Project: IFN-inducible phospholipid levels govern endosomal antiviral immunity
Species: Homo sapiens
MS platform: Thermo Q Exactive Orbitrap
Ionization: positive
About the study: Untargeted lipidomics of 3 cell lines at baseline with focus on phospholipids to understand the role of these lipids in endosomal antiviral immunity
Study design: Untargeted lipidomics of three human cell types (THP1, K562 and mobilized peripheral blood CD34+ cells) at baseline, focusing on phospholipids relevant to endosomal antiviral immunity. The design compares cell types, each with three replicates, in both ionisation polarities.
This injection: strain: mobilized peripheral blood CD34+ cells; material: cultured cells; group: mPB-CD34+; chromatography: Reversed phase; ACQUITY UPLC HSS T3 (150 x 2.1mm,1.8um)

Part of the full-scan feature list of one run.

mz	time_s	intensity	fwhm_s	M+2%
154.123	620	1.2e4	26	-
756.635	621	6.4e4	6	-
772.585	621	6.2e4	7	-
155.160	621	4.5e4	72	-
127.127	621	2.8e4	58	-
822.601	621	1.7e4	10	-
511.472	621	1.5e4	9	-
427.378	621	1.3e4	4	-
132.102	621	1.2e4	18	-
216.981	621	1.1e4	26	-
238.036	621	5.4e4	156	-
198.198	621	1.3e4	112	-
780.567	623	8.1e4	3	19
794.586	623	6.4e4	3	-
736.543	623	3.2e4	4	-
611.428	623	2.6e4	6	-
545.456	623	2.3e4	9	-
701.409	623	2.0e4	6	-
755.578	623	1.8e4	4	-
278.128	623	1.2e4	9	-
152.107	623	9.6e3	10	-
584.525	623	7.0e4	7	-
610.577	623	3.6e4	14	-
589.480	623	3.4e4	5	-
549.488	623	3.4e4	5	-
179.048	623	2.9e4	161	-
647.499	623	2.0e4	7	-
532.940	623	1.3e4	14	-
289.932	623	1.1e4	9	-
263.066	623	1.1e4	29	-
231.039	623	1.1e4	17	-
490.426	624	6.1e4	4	-
656.459	624	3.6e4	56	-
473.399	624	2.6e4	4	-
169.163	624	2.5e4	40	-
690.567	624	1.6e4	9	-
171.138	624	1.4e4	673	-
132.145	624	1.1e4	17	-
155.148	625	5.8e4	35	-
194.961	625	2.4e4	154	-
235.987	625	2.1e4	140	-
263.092	625	2.0e4	156	-
172.133	625	1.6e4	576	-
155.165	625	1.6e4	69	-
266.173	625	1.4e4	84	-
244.061	625	1.4e4	10	-
246.032	625	1.3e4	76	-
250.903	625	1.2e4	10	-
224.026	626	6.4e4	129	-
610.541	626	6.0e4	7	-
127.127	626	3.5e4	70	-
202.974	626	3.2e4	162	-
208.991	626	3.1e4	133	-
615.496	626	3.1e4	5	-
228.022	626	2.8e4	110	-
248.065	626	2.5e4	93	-
255.018	626	2.3e4	147	-
278.289	626	1.6e4	69	-
219.040	626	1.6e4	109	-
575.503	626	1.5e4	6	-
250.251	626	1.4e4	10	-
302.905	626	1.1e4	9	-
300.290	626	1.1e4	6	-
250.061	626	1.1e4	14	-
425.287	626	1.1e4	14	-
270.002	626	1.0e4	8	-
636.592	627	7.9e4	15	-
572.525	627	5.3e4	7	-
802.572	627	4.4e4	7	-
636.556	627	2.9e4	4	-
225.998	627	2.5e4	103	-
169.177	627	2.2e4	44	-
810.557	627	2.2e4	229	-
299.258	627	1.8e4	82	-
183.194	627	1.4e4	56	-
866.662	627	1.3e4	9	-
141.157	627	1.1e4	30	-
537.488	628	3.5e4	7	-
512.504	628	3.5e4	4	-
577.480	628	3.2e4	7	-
155.208	628	1.9e4	24	-
220.094	628	1.1e4	9	-
235.250	628	1.1e4	7	-
226.023	628	3.7e4	119	-
277.922	628	1.8e4	124	-
401.159	628	9.1e3	9	-
641.547	630	7.9e4	4	-
605.475	630	5.4e4	4	-
369.429	630	4.4e4	65	-
704.557	630	3.6e4	5	-
598.541	630	2.8e4	7	-
684.614	630	2.6e4	5	-
670.598	630	2.3e4	3	-
657.461	630	2.0e4	59	-
661.515	630	1.8e4	5	-
662.608	630	6.7e4	12	-
730.575	630	4.6e4	6	-
224.001	630	3.8e4	105	-
625.444	630	2.0e4	5	-
578.903	630	1.1e4	7	-
